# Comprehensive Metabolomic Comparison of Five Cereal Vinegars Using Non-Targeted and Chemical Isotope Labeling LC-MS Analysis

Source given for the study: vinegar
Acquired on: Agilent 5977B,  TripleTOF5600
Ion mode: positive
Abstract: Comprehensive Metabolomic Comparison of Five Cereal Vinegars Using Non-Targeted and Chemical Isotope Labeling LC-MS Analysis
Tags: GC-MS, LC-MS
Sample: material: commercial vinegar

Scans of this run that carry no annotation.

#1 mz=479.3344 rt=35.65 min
| m/z | rel. int. |
|---|---|
| 307.1762 | 999 |
| 479.3297 | 928 |
| 249.1555 | 669 |
| 250.2002 | 447 |
| 177.1300 | 125 |
| 277.1736 | 78 |

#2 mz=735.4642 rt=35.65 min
| m/z | rel. int. |
|---|---|
| 533.3011 | 999 |
| 735.4623 | 782 |
| 436.2467 | 703 |
| 577.3344 | 578 |
| 256.8141 | 308 |
| 520.3477 | 219 |
| 501.8894 | 108 |
| 195.0945 | 67 |

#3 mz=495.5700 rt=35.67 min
| m/z | rel. int. |
|---|---|
| 495.5650 | 999 |
| 271.3199 | 64 |
| 271.3051 | 25 |
| 270.3077 | 17 |
| 450.3856 | 11 |

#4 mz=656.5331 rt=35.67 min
| m/z | rel. int. |
|---|---|
| 656.5330 | 999 |
| 639.4935 | 448 |
| 397.3032 | 348 |
| 639.5168 | 248 |
| 509.4570 | 185 |
| 133.0835 | 155 |
| 313.3058 | 119 |
| 399.3748 | 107 |
| 411.3152 | 82 |
| 400.3555 | 81 |
| 57.0730 | 71 |
| 89.0582 | 46 |
| 198.8627 | 38 |
| 283.2713 | 35 |
| 85.1026 | 25 |

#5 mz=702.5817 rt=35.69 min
| m/z | rel. int. |
|---|---|
| 503.3081 | 999 |
| 80.9443 | 561 |
| 133.0845 | 308 |
| 254.8120 | 284 |
| 667.4656 | 230 |
| 371.0971 | 171 |
| 67.0550 | 73 |

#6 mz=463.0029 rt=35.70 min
| m/z | rel. int. |
|---|---|
| 463.0003 | 999 |
| 376.3956 | 852 |
| 376.4216 | 243 |
| 445.2594 | 212 |
| 418.2161 | 154 |
| 80.9494 | 135 |
| 71.0851 | 106 |
| 82.9462 | 91 |
| 198.2178 | 88 |

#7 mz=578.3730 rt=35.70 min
| m/z | rel. int. |
|---|---|
| 410.2684 | 999 |
| 67.0550 | 404 |

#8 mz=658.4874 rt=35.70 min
| m/z | rel. int. |
|---|---|
| 497.3795 | 999 |
| 658.4863 | 316 |
| 497.4010 | 158 |
| 261.0630 | 156 |
| 509.4804 | 73 |
| 258.8173 | 69 |
| 459.2824 | 69 |
| 213.1098 | 63 |
| 57.0719 | 57 |
| 641.4313 | 54 |
| 640.6130 | 54 |
| 623.4749 | 54 |
| 227.1994 | 48 |
| 467.3766 | 46 |

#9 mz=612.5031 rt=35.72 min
| m/z | rel. int. |
|---|---|
| 357.0670 | 999 |
| 612.5121 | 510 |
| 356.0672 | 394 |
| 355.0748 | 343 |
| 266.9947 | 316 |
| 355.0580 | 314 |
| 221.0797 | 291 |
| 268.9980 | 288 |
| 400.9823 | 270 |
| 282.0536 | 231 |
| 595.4780 | 216 |
| 281.0557 | 212 |
| 283.0435 | 198 |
| 267.9937 | 166 |
| 402.9802 | 141 |
| 416.0470 | 139 |
| 356.0852 | 132 |
| 283.0574 | 127 |

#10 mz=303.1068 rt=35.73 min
| m/z | rel. int. |
|---|---|
| 184.9760 | 999 |
| 285.3085 | 744 |
| 285.2899 | 662 |
| 57.0729 | 629 |
| 242.9330 | 610 |
| 286.1212 | 497 |
| 145.0988 | 354 |
| 285.2446 | 331 |
| 248.1074 | 308 |
| 91.0533 | 280 |
| 174.9935 | 259 |
| 247.1558 | 154 |
| 144.0789 | 118 |
| 55.0553 | 73 |

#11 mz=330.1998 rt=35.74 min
| m/z | rel. int. |
|---|---|
| 330.1985 | 999 |
| 98.9846 | 444 |
| 82.9495 | 188 |
| 88.0784 | 129 |
| 124.0860 | 77 |
| 70.0686 | 58 |

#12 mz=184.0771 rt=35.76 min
| m/z | rel. int. |
|---|---|
| 167.0661 | 999 |
| 168.0810 | 334 |
| 128.0535 | 146 |

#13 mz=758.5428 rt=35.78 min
| m/z | rel. int. |
|---|---|
| 281.0523 | 999 |
| 341.0165 | 400 |
| 266.9940 | 319 |
| 429.0802 | 318 |
| 503.1066 | 301 |
| 147.0663 | 238 |
| 415.0417 | 145 |
| 207.0365 | 137 |
| 207.0267 | 128 |
| 221.0710 | 111 |
| 758.5318 | 98 |
| 355.0966 | 86 |
| 324.9914 | 82 |
| 73.0496 | 77 |
| 265.0229 | 74 |
| 369.1237 | 66 |
| 415.0270 | 47 |

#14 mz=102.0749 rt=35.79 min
| m/z | rel. int. |
|---|---|
| 58.0668 | 999 |
| 74.0968 | 124 |
| 72.0808 | 77 |

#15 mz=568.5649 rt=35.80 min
| m/z | rel. int. |
|---|---|
| 568.5579 | 999 |
| 311.2972 | 276 |
| 284.2957 | 190 |
| 312.3229 | 98 |
| 283.2619 | 77 |
| 302.2974 | 36 |
| 551.4460 | 22 |
| 88.0757 | 22 |

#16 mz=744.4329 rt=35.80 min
| m/z | rel. int. |
|---|---|
| 744.4382 | 999 |
| 699.3820 | 584 |
| 285.1704 | 222 |
| 563.2925 | 217 |
| 699.3519 | 175 |
| 119.0863 | 168 |
| 425.3211 | 123 |
| 395.1837 | 95 |
| 369.7852 | 69 |

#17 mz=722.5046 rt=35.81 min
| m/z | rel. int. |
|---|---|
| 256.8122 | 999 |
| 82.9436 | 284 |

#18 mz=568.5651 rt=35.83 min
| m/z | rel. int. |
|---|---|
| 568.5590 | 999 |
| 284.2966 | 135 |
| 311.2942 | 120 |
| 312.3241 | 58 |
| 283.2614 | 33 |
| 302.3103 | 15 |
| 300.2907 | 7 |
| 339.3217 | 6 |
| 330.3557 | 6 |

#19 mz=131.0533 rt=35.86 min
| m/z | rel. int. |
|---|---|
| 77.0405 | 999 |
| 78.0414 | 737 |
| 103.0527 | 423 |
| 51.0267 | 217 |
| 78.0477 | 201 |
| 56.0536 | 170 |
| 104.0582 | 155 |
| 57.0701 | 143 |
| 84.0786 | 139 |
| 129.0584 | 86 |
| 102.0440 | 77 |

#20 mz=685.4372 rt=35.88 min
| m/z | rel. int. |
|---|---|
| 341.0118 | 999 |
| 430.0915 | 651 |
| 685.4385 | 590 |
| 342.0154 | 459 |
| 355.0740 | 382 |
| 266.9954 | 332 |
| 342.0299 | 229 |
| 73.0475 | 222 |
| 429.0875 | 210 |
| 430.0782 | 187 |
| 222.0765 | 168 |
| 429.0709 | 140 |
| 221.0875 | 134 |
| 356.0715 | 128 |
| 267.9936 | 111 |
| 147.0646 | 109 |
| 355.0608 | 85 |
| 281.0650 | 76 |

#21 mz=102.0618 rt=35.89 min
| m/z | rel. int. |
|---|---|
| 58.0670 | 999 |
| 74.0966 | 141 |
| 72.0827 | 53 |

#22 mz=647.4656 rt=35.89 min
| m/z | rel. int. |
|---|---|
| 647.4694 | 999 |
| 147.1116 | 77 |
| 475.3750 | 52 |
| 312.2863 | 42 |
| 347.1838 | 29 |
| 291.1099 | 20 |

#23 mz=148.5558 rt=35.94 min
| m/z | rel. int. |
|---|---|
| 65.0401 | 999 |
| 93.0320 | 240 |
| 121.0257 | 186 |
| 133.0791 | 104 |
| 77.0364 | 79 |
| 91.0507 | 65 |
| 118.0636 | 49 |
| 117.0492 | 49 |
| 57.9370 | 43 |

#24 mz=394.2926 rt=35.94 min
| m/z | rel. int. |
|---|---|
| 151.0263 | 999 |
| 150.0250 | 890 |
| 149.0237 | 740 |
| 394.2957 | 344 |
| 102.1286 | 210 |
| 152.0305 | 171 |
| 169.0349 | 45 |

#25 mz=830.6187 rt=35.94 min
| m/z | rel. int. |
|---|---|
| 830.6130 | 999 |
| 311.2998 | 346 |
| 813.5696 | 84 |

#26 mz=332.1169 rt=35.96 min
| m/z | rel. int. |
|---|---|
| 240.2683 | 999 |
| 178.9584 | 862 |
| 91.0554 | 845 |
| 240.2834 | 500 |
| 206.9753 | 232 |
| 65.0400 | 130 |

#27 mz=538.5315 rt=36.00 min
| m/z | rel. int. |
|---|---|
| 282.2793 | 999 |
| 283.0493 | 935 |
| 283.2818 | 827 |
| 281.0502 | 737 |
| 417.0479 | 501 |
| 328.9620 | 434 |
| 505.1185 | 407 |
| 538.5392 | 390 |
| 505.1033 | 261 |
| 147.0643 | 220 |
| 282.0601 | 217 |
| 310.3116 | 182 |
| 282.0455 | 152 |
| 327.9559 | 140 |
| 265.0094 | 126 |
| 521.1471 | 118 |
| 267.0134 | 95 |
| 326.9645 | 93 |

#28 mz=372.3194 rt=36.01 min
| m/z | rel. int. |
|---|---|
| 129.0546 | 999 |
| 251.9650 | 959 |
| 267.9950 | 810 |
| 102.0632 | 222 |
| 101.0676 | 221 |
| 165.0784 | 212 |
| 73.0451 | 188 |
| 268.0079 | 180 |
| 111.0385 | 174 |
| 130.0556 | 94 |
| 71.0900 | 93 |
| 101.0570 | 55 |

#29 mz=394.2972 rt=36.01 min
| m/z | rel. int. |
|---|---|
| 150.0281 | 999 |
| 152.0253 | 431 |
| 195.1232 | 326 |
| 150.0144 | 285 |

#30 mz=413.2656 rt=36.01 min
| m/z | rel. int. |
|---|---|
| 301.1521 | 999 |
| 189.0133 | 352 |
| 301.1275 | 333 |

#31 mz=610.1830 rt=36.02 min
| m/z | rel. int. |
|---|---|
| 355.0702 | 999 |
| 610.1862 | 608 |
| 266.9992 | 444 |
| 281.0505 | 382 |
| 221.0840 | 309 |
| 400.9836 | 276 |
| 147.0671 | 101 |
| 415.0365 | 93 |
| 326.9639 | 91 |
| 73.0486 | 89 |
| 577.1280 | 60 |
| 384.9552 | 58 |
| 265.0198 | 52 |
| 371.0979 | 45 |
| 489.0457 | 40 |

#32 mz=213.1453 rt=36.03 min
| m/z | rel. int. |
|---|---|
| 196.0855 | 999 |
| 197.0938 | 629 |
| 211.1005 | 405 |
| 169.0762 | 237 |
| 194.0677 | 198 |
| 179.0597 | 175 |
| 195.0877 | 143 |
| 184.0929 | 139 |
| 183.0846 | 116 |
| 140.0532 | 81 |
| 104.0463 | 70 |
| 181.0770 | 46 |
| 168.0692 | 44 |

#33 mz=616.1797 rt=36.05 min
| m/z | rel. int. |
|---|---|
| 359.0702 | 999 |
| 285.0531 | 534 |
| 73.0494 | 270 |
| 361.0612 | 200 |
| 271.0127 | 174 |

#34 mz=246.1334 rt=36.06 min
| m/z | rel. int. |
|---|---|
| 246.1349 | 999 |
| 228.1099 | 361 |
| 228.1250 | 337 |
| 88.0773 | 314 |
| 84.0826 | 219 |
| 201.0495 | 181 |
| 77.0376 | 140 |
| 186.1118 | 130 |
| 70.0682 | 120 |
| 201.0370 | 90 |
| 57.0752 | 48 |
| 228.2388 | 48 |

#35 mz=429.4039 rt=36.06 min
| m/z | rel. int. |
|---|---|
| 338.3378 | 999 |
| 303.2940 | 154 |
| 321.3115 | 145 |
| 109.1034 | 46 |

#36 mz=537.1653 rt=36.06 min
| m/z | rel. int. |
|---|---|
| 282.0537 | 999 |
| 281.0526 | 794 |
| 282.2757 | 588 |
| 416.0366 | 326 |
| 504.1035 | 271 |
| 249.9919 | 229 |
| 327.9598 | 205 |
| 147.0648 | 198 |
| 327.9850 | 198 |
| 520.1286 | 187 |
| 342.0101 | 181 |
| 326.9609 | 155 |
| 265.0174 | 146 |
| 207.0303 | 129 |
| 266.0268 | 121 |
| 282.2565 | 112 |
| 148.0666 | 109 |
| 537.1592 | 100 |

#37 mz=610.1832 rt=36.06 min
| m/z | rel. int. |
|---|---|
| 355.0695 | 999 |
| 610.1841 | 512 |
| 266.9984 | 405 |
| 281.0515 | 390 |
| 221.0845 | 290 |
| 400.9859 | 247 |
| 415.0325 | 110 |
| 147.0646 | 94 |
| 326.9654 | 91 |
| 73.0486 | 91 |
| 384.9506 | 53 |
| 489.0561 | 52 |
| 265.0204 | 47 |
| 577.1188 | 46 |
| 250.9688 | 41 |

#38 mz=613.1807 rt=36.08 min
| m/z | rel. int. |
|---|---|
| 613.1777 | 999 |
| 358.0684 | 574 |
| 357.0674 | 377 |
| 356.0718 | 273 |
| 266.9985 | 213 |
| 267.9992 | 181 |
| 281.0493 | 171 |
| 222.0801 | 160 |
| 283.0463 | 160 |
| 355.0666 | 155 |
| 282.0467 | 140 |
| 284.0486 | 129 |
| 580.1287 | 103 |
| 268.9984 | 100 |
| 403.9844 | 100 |
| 402.9744 | 97 |
| 223.0808 | 93 |
| 418.0510 | 87 |

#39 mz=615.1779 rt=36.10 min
| m/z | rel. int. |
|---|---|
| 359.0726 | 999 |
| 358.0693 | 839 |
| 360.0658 | 625 |
| 357.0476 | 561 |
| 269.9938 | 542 |
| 615.1863 | 531 |
| 284.0439 | 444 |
| 223.0802 | 246 |
| 269.0082 | 216 |
| 147.0631 | 200 |
| 360.0558 | 188 |
| 283.0458 | 166 |
| 267.9982 | 162 |
| 358.0536 | 154 |
| 405.9856 | 133 |
| 73.0452 | 113 |
| 270.0038 | 108 |
| 268.0059 | 108 |

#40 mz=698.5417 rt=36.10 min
| m/z | rel. int. |
|---|---|
| 698.5516 | 999 |
| 311.2951 | 855 |
| 133.0856 | 156 |
| 681.5030 | 141 |
| 95.0852 | 53 |

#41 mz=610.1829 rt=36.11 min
| m/z | rel. int. |
|---|---|
| 355.0710 | 999 |
| 610.1845 | 529 |
| 266.9987 | 460 |
| 281.0521 | 372 |
| 221.0841 | 295 |
| 400.9878 | 265 |
| 326.9669 | 106 |
| 147.0662 | 103 |
| 73.0485 | 95 |
| 415.0384 | 92 |
| 489.0532 | 65 |
| 265.0187 | 63 |
| 384.9539 | 45 |
| 250.9709 | 44 |
| 577.1218 | 42 |

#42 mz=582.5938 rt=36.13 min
| m/z | rel. int. |
|---|---|
| 537.5405 | 999 |
| 282.2784 | 939 |
| 281.2904 | 392 |
| 299.3008 | 353 |
| 519.5213 | 93 |
| 254.2479 | 73 |
| 283.2664 | 51 |

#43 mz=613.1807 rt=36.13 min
| m/z | rel. int. |
|---|---|
| 613.1788 | 999 |
| 358.0684 | 588 |
| 357.0629 | 552 |
| 356.0721 | 372 |
| 267.9993 | 215 |
| 355.0723 | 184 |
| 268.9942 | 181 |
| 403.9768 | 163 |
| 283.0475 | 159 |
| 222.0811 | 154 |
| 269.9972 | 153 |
| 281.0501 | 133 |
| 282.0497 | 111 |
| 266.9913 | 107 |
| 284.0422 | 107 |
| 221.0835 | 105 |
| 402.9761 | 85 |
| 267.0047 | 76 |

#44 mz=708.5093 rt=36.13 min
| m/z | rel. int. |
|---|---|
| 663.4337 | 999 |
| 607.3800 | 838 |
| 607.4062 | 836 |
| 495.2652 | 812 |
| 663.4698 | 703 |
| 551.3315 | 643 |
| 439.2031 | 435 |
| 327.0815 | 180 |
| 383.1367 | 179 |
| 495.2426 | 166 |
| 551.3051 | 117 |
| 495.3007 | 111 |
| 383.1561 | 97 |
| 550.5889 | 78 |
| 439.2161 | 70 |

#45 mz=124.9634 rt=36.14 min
| m/z | rel. int. |
|---|---|
| 57.9369 | 999 |
| 80.0448 | 221 |
| 83.0572 | 94 |
| 51.0250 | 88 |

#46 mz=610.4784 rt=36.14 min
| m/z | rel. int. |
|---|---|
| 355.0691 | 999 |
| 266.9975 | 465 |
| 281.0491 | 353 |
| 221.0838 | 303 |
| 400.9802 | 252 |
| 415.0372 | 117 |
| 326.9639 | 111 |
| 147.0654 | 104 |
| 311.2928 | 89 |
| 73.0487 | 83 |
| 250.9658 | 62 |
| 265.0197 | 56 |
| 371.0943 | 54 |
| 384.9450 | 44 |
| 207.0288 | 41 |

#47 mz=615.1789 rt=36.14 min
| m/z | rel. int. |
|---|---|
| 358.0644 | 999 |
| 357.0666 | 551 |
| 360.0586 | 501 |
| 359.0675 | 500 |
| 356.0751 | 446 |
| 355.0703 | 393 |
| 224.0931 | 375 |
| 358.0454 | 368 |
| 222.0945 | 331 |
| 285.0461 | 329 |
| 73.0463 | 309 |
| 148.0662 | 304 |
| 221.0858 | 269 |
| 223.0856 | 249 |
| 268.9931 | 228 |
| 267.0150 | 204 |
| 283.0453 | 187 |
| 268.0022 | 182 |

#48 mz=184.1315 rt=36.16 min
| m/z | rel. int. |
|---|---|
| 116.0573 | 999 |
| 128.0604 | 787 |
| 166.0918 | 299 |
| 129.0665 | 263 |
| 123.1069 | 257 |
| 77.0407 | 204 |
| 58.0641 | 177 |

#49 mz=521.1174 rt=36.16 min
| m/z | rel. int. |
|---|---|
| 281.0436 | 999 |
| 207.0314 | 600 |
| 223.0631 | 376 |
| 283.0467 | 188 |
| 326.9763 | 135 |
| 282.0598 | 125 |
| 265.0057 | 91 |
| 207.0441 | 80 |
| 326.9482 | 67 |
| 265.0161 | 61 |

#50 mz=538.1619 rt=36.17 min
| m/z | rel. int. |
|---|---|
| 283.0489 | 999 |
| 281.0496 | 699 |
| 328.9602 | 298 |
| 282.0533 | 271 |
| 417.0426 | 260 |
| 147.0645 | 255 |
| 505.1088 | 214 |
| 521.1329 | 203 |
| 326.9708 | 176 |
| 267.0139 | 161 |
| 538.1677 | 147 |
| 207.0262 | 130 |
| 343.0150 | 123 |
| 265.0205 | 113 |
| 223.0686 | 93 |
| 149.0598 | 91 |
| 341.0237 | 83 |
| 282.2715 | 83 |

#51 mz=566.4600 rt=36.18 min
| m/z | rel. int. |
|---|---|
| 311.2927 | 999 |
| 549.4108 | 204 |

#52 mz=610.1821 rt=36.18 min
| m/z | rel. int. |
|---|---|
| 355.0682 | 999 |
| 610.1815 | 526 |
| 266.9980 | 492 |
| 281.0507 | 410 |
| 221.0830 | 314 |
| 400.9823 | 249 |
| 415.0326 | 123 |
| 147.0648 | 107 |
| 73.0485 | 91 |
| 326.9640 | 87 |
| 384.9515 | 55 |
| 265.0205 | 54 |
| 250.9653 | 51 |
| 371.0971 | 47 |
| 489.0555 | 47 |

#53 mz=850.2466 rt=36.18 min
| m/z | rel. int. |
|---|---|
| 371.1004 | 999 |
| 445.1226 | 820 |
| 355.0738 | 758 |
| 429.0834 | 403 |
| 281.0544 | 217 |
| 266.9830 | 212 |
| 207.0244 | 187 |
| 815.2548 | 185 |
| 341.0337 | 180 |
| 281.0334 | 163 |
| 266.9945 | 159 |
| 355.0595 | 153 |
| 815.2045 | 93 |
| 341.0149 | 90 |
| 340.9998 | 60 |
| 267.0042 | 53 |

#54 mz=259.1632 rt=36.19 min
| m/z | rel. int. |
|---|---|
| 174.0233 | 999 |
| 157.0993 | 949 |
| 134.0968 | 585 |

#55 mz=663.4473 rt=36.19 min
| m/z | rel. int. |
|---|---|
| 663.4498 | 999 |
| 495.2601 | 459 |
| 607.3923 | 362 |
| 551.3085 | 156 |
| 551.3364 | 86 |
| 551.3523 | 52 |
| 617.4837 | 37 |
| 383.1511 | 36 |

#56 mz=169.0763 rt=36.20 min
| m/z | rel. int. |
|---|---|
| 169.0764 | 999 |
| 115.0535 | 312 |
| 89.0413 | 226 |
| 142.0584 | 41 |

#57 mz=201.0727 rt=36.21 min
| m/z | rel. int. |
|---|---|
| 172.0712 | 999 |
| 183.0952 | 773 |
| 183.1085 | 773 |
| 143.0695 | 683 |
| 132.0431 | 656 |
| 89.0446 | 539 |
| 160.0735 | 482 |
| 144.0748 | 457 |
| 128.0640 | 431 |
| 77.0397 | 251 |

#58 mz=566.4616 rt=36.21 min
| m/z | rel. int. |
|---|---|
| 311.2905 | 999 |
| 549.4302 | 139 |
| 398.7466 | 95 |
| 549.4567 | 56 |

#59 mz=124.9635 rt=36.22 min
| m/z | rel. int. |
|---|---|
| 57.9368 | 999 |
| 95.0679 | 447 |
| 66.0356 | 186 |
| 98.9633 | 114 |

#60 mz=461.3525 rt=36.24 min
| m/z | rel. int. |
|---|---|
| 149.0228 | 999 |
| 119.0902 | 311 |
| 120.0871 | 162 |
| 136.0890 | 148 |
| 135.0865 | 74 |
| 135.0743 | 49 |
| 129.0529 | 48 |
